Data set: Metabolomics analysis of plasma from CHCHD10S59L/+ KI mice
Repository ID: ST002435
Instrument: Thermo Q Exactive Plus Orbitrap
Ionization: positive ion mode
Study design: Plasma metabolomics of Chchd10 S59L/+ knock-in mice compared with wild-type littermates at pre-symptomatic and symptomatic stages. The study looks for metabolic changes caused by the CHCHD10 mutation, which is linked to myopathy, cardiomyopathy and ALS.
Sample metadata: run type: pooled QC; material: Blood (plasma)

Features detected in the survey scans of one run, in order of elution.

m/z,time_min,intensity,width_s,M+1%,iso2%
104.108,12.29,1.4e6,7,-,-
461.774,12.35,1.2e6,7,54,-
468.781,12.35,7.6e5,6,57,-
441.758,12.36,1.9e6,11,49,-
112.076,12.36,5.6e5,43,-,-
450.190,12.36,4.3e5,4,20,-
414.190,12.40,9.5e5,4,18,-
408.179,12.43,1.4e6,6,-,-
248.113,12.44,1.2e6,4,13,-
205.082,12.45,2.3e6,5,-,-
130.050,12.45,6.2e5,5,-,-
61.041,12.45,5.7e5,10,-,-
452.206,12.46,4.8e5,5,18,-
456.275,12.46,2.8e6,6,31,-
184.170,12.47,4.5e5,5,-,-
527.851,12.49,8.1e5,54,-,-
440.750,12.49,6.6e5,10,50,-
483.787,12.49,8.8e5,9,63,-
141.959,12.49,6.7e5,23,-,-
541.867,12.49,4.9e5,4,45,17
500.840,12.50,1.1e6,3,40,-
523.856,12.50,1.1e6,6,37,29
482.829,12.50,6.2e5,4,37,38
74.097,12.51,7.6e5,78,-,-
86.061,12.52,5.9e5,13,-,-
61.041,12.52,5.3e5,2,-,-
315.153,12.52,4.6e5,4,11,-
422.195,12.53,1.6e6,4,18,-
482.779,12.54,8.8e5,17,54,-
477.281,12.54,4.5e5,10,-,-
192.123,12.54,4.1e5,8,-,-
476.779,12.57,7.8e5,11,-,-
475.771,12.57,7.2e5,5,57,-
461.755,12.57,5.1e5,6,-,-
441.758,12.59,2.9e6,7,48,-
481.771,12.59,4.3e5,8,-,-
428.745,12.61,8.4e5,10,-,-
462.763,12.62,5.2e5,4,18,-
489.769,12.63,1.4e6,7,60,-
119.090,12.65,4.4e5,159,10,-
480.201,12.66,4.0e5,5,26,-
88.076,12.67,1.8e6,229,-,-
86.061,12.67,6.0e5,18,-,-
265.112,12.68,1.5e6,5,14,-
122.072,12.69,8.2e5,5,8,-
448.260,12.69,7.2e5,14,-,-
469.771,12.70,1.0e6,11,55,-
266.161,12.70,1.1e6,5,12,-
440.750,12.70,8.6e5,7,53,-
244.166,12.70,5.7e5,5,14,-
230.151,12.72,1.7e6,5,12,-
523.856,12.75,1.2e6,14,48,28
500.840,12.75,1.1e6,11,-,-
482.829,12.75,6.9e5,11,43,-
447.758,12.76,1.4e6,14,-,-
114.067,12.76,9.5e5,56,-,-
394.164,12.77,1.1e6,4,18,-
541.867,12.78,5.6e5,11,-,-
482.216,12.81,5.9e5,3,24,-
61.041,12.81,5.7e5,20,-,-
438.190,12.84,8.8e5,5,20,-
455.756,12.85,5.9e5,8,23,-
463.265,12.85,5.3e5,8,39,-
462.763,12.86,9.5e5,8,-,-
328.153,12.86,6.9e5,4,17,-
408.179,12.88,9.7e5,4,21,-
139.988,12.88,5.9e5,24,-,-
244.166,12.91,9.2e5,5,12,-
384.179,12.94,1.3e6,6,16,3
434.767,12.94,5.1e5,3,47,-
61.041,12.95,5.9e5,6,-,-
132.077,12.96,5.6e5,2,-,-
287.147,12.96,5.3e5,13,12,-
303.885,12.98,5.9e5,3,-,-
490.777,12.98,4.3e5,11,-,-
112.076,12.99,5.3e5,11,-,-
288.156,13.01,6.6e5,5,17,-
461.755,13.03,4.4e5,4,59,-
61.041,13.05,5.7e5,11,-,-
112.076,13.05,5.5e5,2,-,-
114.092,13.05,5.1e5,64,-,-
140.144,13.07,5.7e5,5,-,-
455.756,13.07,4.6e5,6,51,-
169.978,13.09,4.1e5,26,-,-
112.076,13.10,5.6e5,2,-,-
475.771,13.11,4.2e5,6,-,-
231.171,13.15,5.4e5,5,13,-
95.061,13.15,2.5e6,6,6,-
162.113,13.15,1.3e6,5,6,-
61.041,13.18,5.6e5,12,-,-
494.813,13.18,4.0e5,3,-,-
382.164,13.19,1.0e6,5,-,-
303.885,13.20,5.2e5,4,-,-
114.092,13.21,5.0e5,3,-,-
219.098,13.22,2.3e6,6,9,-
400.211,13.22,1.9e6,4,17,4
420.753,13.22,8.4e5,4,48,-
244.166,13.22,8.2e5,5,16,-
355.012,13.25,1.4e6,5,14,58
287.147,13.25,4.0e5,4,-,-
113.108,13.25,7.6e5,6,8,-
359.008,13.25,5.2e5,6,-,-
182.986,13.28,3.0e6,39,-,-
159.969,13.29,6.8e5,38,-,-
141.959,13.30,1.7e6,40,3,-
427.742,13.31,6.7e5,11,47,-
176.129,13.35,1.5e6,6,9,-
104.108,13.40,1.5e6,2,5,-
170.118,13.40,4.2e5,2,-,-
413.745,13.40,8.6e5,4,44,-
325.249,13.40,6.4e5,1,-,-
494.813,13.40,5.8e5,1,-,-
461.755,13.40,5.8e5,6,-,-
303.885,13.40,5.6e5,2,-,-
186.957,13.40,4.4e5,2,-,-
471.797,13.40,4.3e5,1,-,-
86.061,13.41,5.9e5,46,-,-
61.041,13.44,5.9e5,2,-,-
112.076,13.44,5.8e5,16,-,-
527.851,13.45,1.2e6,2,33,14
504.835,13.45,1.1e6,1,30,-
494.813,13.45,1.1e6,1,-,-
303.885,13.45,9.9e5,1,-,-
113.964,13.45,9.2e5,5,-,-
139.988,13.45,8.6e5,2,-,-
471.797,13.45,8.6e5,1,-,-
500.840,13.45,8.1e5,1,38,40
184.986,13.45,8.0e5,2,-,-
486.824,13.45,7.9e5,2,-,-
523.856,13.45,7.4e5,1,49,43
128.951,13.45,6.7e5,2,-,-
470.813,13.45,6.7e5,2,-,-
488.823,13.45,5.4e5,1,14,-
453.786,13.45,5.1e5,1,-,-
482.830,13.45,4.8e5,1,-,-
169.978,13.45,4.6e5,2,-,-
508.829,13.45,4.3e5,5,-,-
512.823,13.45,4.1e5,1,-,-
370.164,13.46,7.6e5,6,-,-
448.748,13.47,4.5e5,7,-,-
274.140,13.47,4.0e5,13,-,-
141.959,13.48,8.0e5,4,-,-
104.108,13.48,5.2e5,2,-,-
240.030,13.49,4.3e5,9,-,-
84.960,13.49,5.7e5,16,-,-
104.108,13.52,8.3e5,19,-,-
368.148,13.55,1.1e6,5,16,-
83.061,13.55,1.8e6,82,-,-
61.041,13.56,5.7e5,3,-,-
265.192,13.56,5.3e5,6,19,-
372.143,13.56,2.3e6,4,15,3
141.959,13.56,1.0e6,5,-,-
314.137,13.57,6.2e5,4,13,-
70.066,13.58,1.2e6,6,8,-
292.199,13.58,5.9e5,4,-,-
349.232,13.58,4.1e5,3,16,-
130.098,13.58,1.4e6,5,8,-
158.093,13.59,2.6e6,5,7,-
176.117,13.59,1.9e6,5,7,-
114.092,13.59,5.4e5,46,-,-
61.041,13.61,5.9e5,3,-,-
111.075,13.61,4.6e5,4,-,-
112.076,13.62,5.6e5,2,-,-
523.131,13.63,4.3e5,5,20,32
470.216,13.64,4.7e5,4,25,-
288.156,13.65,2.2e6,3,15,2
384.179,13.65,6.4e5,4,20,-
112.076,13.65,5.3e5,1,-,-
428.169,13.65,4.4e5,5,21,-
86.061,13.66,5.6e5,4,-,-
189.135,13.66,4.7e5,5,12,-
129.103,13.66,4.8e5,8,10,-
86.061,13.71,5.4e5,3,-,-
112.076,13.76,5.5e5,17,-,-
86.061,13.79,6.2e5,31,-,-
358.127,13.80,1.0e6,4,14,-
138.103,13.87,4.3e5,6,10,-
144.982,13.88,1.6e6,1,5,45
141.959,13.88,1.5e6,22,-,-
113.964,13.88,7.2e5,17,-,-
494.813,13.88,4.6e5,1,-,-
74.097,13.90,7.0e5,47,-,-
356.148,13.91,2.0e6,7,-,-
494.813,13.91,6.3e5,1,-,-
162.113,13.92,1.1e6,1,9,-
61.041,13.99,5.6e5,22,-,-
331.055,14.00,4.5e5,2,12,-
147.113,14.01,1.7e6,13,-,-
235.093,14.01,1.7e6,3,9,-
160.061,14.01,1.4e6,2,6,-
276.156,14.01,5.7e5,4,11,-
132.066,14.01,5.6e5,1,-,-
114.092,14.04,5.3e5,7,-,-
189.135,14.05,7.3e5,6,-,-
112.076,14.06,5.4e5,6,-,-
61.041,14.09,5.7e5,6,-,-
112.076,14.10,5.2e5,3,-,-
370.164,14.13,4.3e5,5,21,-
112.076,14.18,5.3e5,7,-,-
490.819,14.18,1.1e6,21,23,22
